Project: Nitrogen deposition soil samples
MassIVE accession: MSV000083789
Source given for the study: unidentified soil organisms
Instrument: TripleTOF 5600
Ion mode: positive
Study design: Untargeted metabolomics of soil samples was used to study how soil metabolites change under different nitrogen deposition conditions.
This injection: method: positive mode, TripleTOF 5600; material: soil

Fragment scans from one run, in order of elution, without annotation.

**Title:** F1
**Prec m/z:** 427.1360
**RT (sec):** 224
Ion m/z|Abundance
211.0630|0.07
285.0480|0.11
313.0338|0.20
313.0527|0.09
315.0233|0.09
315.0451|0.03
330.0351|0.09
332.0442|0.37
345.0614|0.63
347.0675|0.65
427.1418|1.00
//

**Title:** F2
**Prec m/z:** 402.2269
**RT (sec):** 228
Ion m/z|Abundance
165.0551|0.12
206.0857|0.85
402.2275|1.00
//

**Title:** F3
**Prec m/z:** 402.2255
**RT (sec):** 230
Ion m/z|Abundance
139.0387|0.01
151.1202|0.01
157.0982|0.04
163.0613|0.04
191.0548|0.03
206.0808|0.24
402.2268|1.00
//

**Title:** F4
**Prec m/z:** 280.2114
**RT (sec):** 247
Ion m/z|Abundance
46.0686|0.17
57.0717|0.12
65.0393|0.04
66.0433|0.03
80.0491|0.04
91.0546|0.03
93.0341|0.09
94.0397|0.05
121.0254|0.09
121.0388|0.03
122.0305|0.12
149.0221|0.87
150.0256|1.00
160.9856|0.03
//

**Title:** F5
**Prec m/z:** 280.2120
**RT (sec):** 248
Ion m/z|Abundance
46.0683|0.37
80.0508|0.04
91.0571|0.04
94.0426|0.12
121.0274|0.14
122.0308|0.07
136.9184|0.05
149.0245|0.87
149.0490|0.05
150.0279|1.00
//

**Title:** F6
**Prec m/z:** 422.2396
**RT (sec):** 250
Ion m/z|Abundance
46.0677|1.00
103.0552|0.04
145.0231|0.39
147.0423|0.20
187.0966|0.56
273.1320|0.20
281.0789|0.34
327.1930|0.07
405.2433|0.08
422.2368|0.76
//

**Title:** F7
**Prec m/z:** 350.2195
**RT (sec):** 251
Ion m/z|Abundance
46.0686|1.00
59.0526|0.06
72.0840|0.07
109.0651|0.03
121.1071|0.09
162.1084|0.07
//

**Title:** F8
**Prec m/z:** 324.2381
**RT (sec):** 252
Ion m/z|Abundance
45.0372|0.05
46.0682|1.00
56.9668|0.05
57.0356|0.07
59.0510|0.13
81.0671|0.06
84.9610|0.02
149.0217|0.18
149.0307|0.03
289.1856|0.08
//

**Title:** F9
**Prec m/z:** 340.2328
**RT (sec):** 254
Ion m/z|Abundance
45.0357|0.46
55.0567|0.07
57.0737|0.16
73.0307|0.78
77.0424|0.03
89.0616|1.00
101.0954|0.33
133.0863|0.38
239.1426|0.14
251.1893|0.24
295.2091|0.69
//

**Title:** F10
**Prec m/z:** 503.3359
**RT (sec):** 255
Ion m/z|Abundance
407.3061|0.46
449.2852|0.24
467.2615|0.49
485.3088|1.00
485.3586|0.50
//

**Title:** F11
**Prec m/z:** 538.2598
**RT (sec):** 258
Ion m/z|Abundance
147.0657|0.24
207.0337|0.24
217.0880|0.14
223.0603|0.09
247.0950|0.09
281.0499|0.84
282.0553|0.29
283.0500|0.64
326.9606|0.15
343.0161|0.12
353.1219|0.23
368.1277|0.12
383.1475|1.00
401.1572|0.10
417.0309|0.10
485.2167|0.28
505.1146|0.43
521.1201|0.17
//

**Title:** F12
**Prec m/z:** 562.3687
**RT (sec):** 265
Ion m/z|Abundance
178.1374|0.13
185.1318|0.03
223.1537|0.45
223.1618|0.11
251.1497|0.15
350.2320|0.14
364.2387|0.05
534.3794|0.33
562.3680|1.00
//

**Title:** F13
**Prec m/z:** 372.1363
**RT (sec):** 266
Ion m/z|Abundance
46.0672|0.21
73.0314|0.17
73.0483|0.69
74.0504|0.21
98.9857|0.16
208.0339|0.17
243.0984|0.22
249.9909|0.34
251.9668|0.28
266.9978|0.46
267.9958|0.65
268.0077|0.20
268.1213|0.26
281.0494|0.15
286.0193|0.19
327.2128|0.14
355.1087|0.15
356.0732|1.00
//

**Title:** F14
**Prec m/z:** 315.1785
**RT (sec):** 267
Ion m/z|Abundance
46.0687|0.08
81.0760|0.02
152.0637|0.05
161.0584|0.05
180.0940|0.11
209.1201|0.09
225.0808|0.06
229.0865|0.06
255.1065|0.16
269.1160|0.29
315.1771|1.00
//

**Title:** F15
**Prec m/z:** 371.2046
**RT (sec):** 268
Ion m/z|Abundance
73.0482|0.52
111.0462|0.03
129.0547|0.05
133.0105|0.06
149.0420|0.05
233.0552|0.03
248.9887|0.06
250.9661|0.26
255.1175|0.04
265.0204|0.06
266.9978|1.00
278.9731|0.04
281.0500|0.21
291.1927|0.08
339.0903|0.07
353.0949|0.04
355.0678|0.49
371.2097|0.05
//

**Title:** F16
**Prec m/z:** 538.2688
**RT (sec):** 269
Ion m/z|Abundance
147.0650|0.49
209.0352|0.15
223.0690|0.18
281.0524|0.98
282.0532|0.42
283.0485|0.46
326.9672|0.15
328.9598|0.40
343.0317|0.22
351.1217|0.19
371.1484|0.84
383.1472|0.87
401.1515|0.22
417.0298|0.52
485.2155|0.22
505.0978|1.00
521.1310|0.62
538.2730|0.19
//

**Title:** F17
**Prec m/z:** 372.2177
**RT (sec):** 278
Ion m/z|Abundance
45.0240|0.02
45.0406|0.05
73.0476|0.10
74.0492|0.02
89.0585|0.04
117.0713|0.02
133.0836|0.03
163.0613|0.06
176.0669|0.09
191.0630|0.03
206.0798|0.55
248.9880|0.04
251.9637|0.06
266.9998|0.07
267.9978|0.23
355.1117|0.06
356.0764|0.05
372.2165|1.00
//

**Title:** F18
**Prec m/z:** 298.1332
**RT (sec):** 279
Ion m/z|Abundance
43.0228|0.03
84.9624|0.09
96.9935|0.03
117.0560|0.05
168.0745|0.04
194.0842|0.09
196.0973|0.07
196.1051|0.13
206.0857|0.09
217.0960|0.06
222.1131|0.12
224.0984|0.07
232.0997|0.08
234.1160|0.03
250.1032|0.07
250.1091|0.09
252.1258|1.00
270.1245|0.04
//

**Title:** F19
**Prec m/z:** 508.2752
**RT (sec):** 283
Ion m/z|Abundance
46.0682|0.28
69.0366|0.09
119.0672|0.02
155.0697|0.22
173.0851|0.08
259.1116|0.07
291.1472|0.13
377.1829|0.18
508.2709|1.00
//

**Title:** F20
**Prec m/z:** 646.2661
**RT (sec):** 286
Ion m/z|Abundance
103.0515|0.06
121.0652|1.00
217.1023|0.02
241.1224|0.02
325.1076|0.06
353.1075|0.14
371.1054|0.05
393.1660|0.06
491.1683|0.14
491.1967|0.05
605.2932|0.03
629.2230|0.05
//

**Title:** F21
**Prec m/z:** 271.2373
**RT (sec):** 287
Ion m/z|Abundance
46.0679|1.00
67.0544|0.05
81.0686|0.23
83.0892|0.16
91.0566|0.33
93.0696|0.55
107.0832|0.09
109.1035|0.06
121.0995|0.44
145.0990|0.07
191.1402|0.32
209.1516|0.17
//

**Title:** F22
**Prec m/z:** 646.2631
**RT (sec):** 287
Ion m/z|Abundance
77.0407|0.04
93.0691|0.05
103.0573|0.04
121.0652|1.00
177.0557|0.04
297.1152|0.03
307.0919|0.03
315.1257|0.07
325.1022|0.03
327.1665|0.03
342.1976|0.10
353.0919|0.07
491.1687|0.12
491.1876|0.08
588.3052|0.03
629.2498|0.09
//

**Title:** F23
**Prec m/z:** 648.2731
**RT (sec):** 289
Ion m/z|Abundance
77.0400|0.04
93.0719|0.04
121.0643|1.00
122.0675|0.98
123.0710|0.40
465.2899|0.26
631.2225|0.10
//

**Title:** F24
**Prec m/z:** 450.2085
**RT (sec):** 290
Ion m/z|Abundance
102.0484|0.09
119.0511|0.03
131.0541|0.05
137.0613|0.03
149.0589|0.07
162.0659|0.07
165.0664|0.08
179.0755|0.04
189.0584|0.08
225.0891|0.04
253.0923|0.07
281.0815|1.00
313.0861|0.05
313.1025|0.05
313.1155|0.10
331.1178|0.03
331.1307|0.05
379.2224|0.11
//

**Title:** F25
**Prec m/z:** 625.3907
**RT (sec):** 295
Ion m/z|Abundance
86.0973|0.08
181.1338|0.07
201.0875|0.12
209.1299|0.24
265.1626|0.29
310.1772|0.05
322.2121|0.34
562.3365|0.13
589.3797|1.00
607.3169|0.61
607.3749|0.68
607.4213|0.14
//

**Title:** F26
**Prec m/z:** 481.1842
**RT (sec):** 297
Ion m/z|Abundance
181.0502|0.05
312.0984|0.12
481.1909|1.00
//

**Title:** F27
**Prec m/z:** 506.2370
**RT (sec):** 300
Ion m/z|Abundance
85.0625|0.04
91.0526|0.04
119.0449|0.03
135.0841|0.12
147.0470|0.08
148.0511|0.14
151.0724|0.04
177.0541|0.06
179.0677|0.22
191.0708|0.06
207.0648|0.53
337.1089|1.00
369.1400|0.61
//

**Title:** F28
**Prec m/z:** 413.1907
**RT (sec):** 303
Ion m/z|Abundance
100.1136|0.07
105.0704|0.04
167.0452|0.02
395.2016|0.03
413.1855|1.00
//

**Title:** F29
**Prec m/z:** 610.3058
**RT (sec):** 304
Ion m/z|Abundance
69.0353|0.05
73.0429|0.03
73.0502|0.06
147.0679|0.12
155.0720|0.11
221.0833|0.28
259.1195|0.07
267.0009|0.36
281.0526|0.18
291.1478|0.05
326.9709|0.11
355.0725|1.00
400.9831|0.17
415.0319|0.13
547.1774|0.05
575.3182|0.08
577.0980|0.08
593.1645|0.05
//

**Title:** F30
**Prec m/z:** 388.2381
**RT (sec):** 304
Ion m/z|Abundance
81.0702|0.09
89.0681|0.04
129.0575|0.09
163.0531|0.03
206.0844|0.38
207.0778|0.15
208.0887|0.15
267.0022|0.13
267.0218|0.03
355.0769|0.23
386.2299|0.28
388.2412|1.00
//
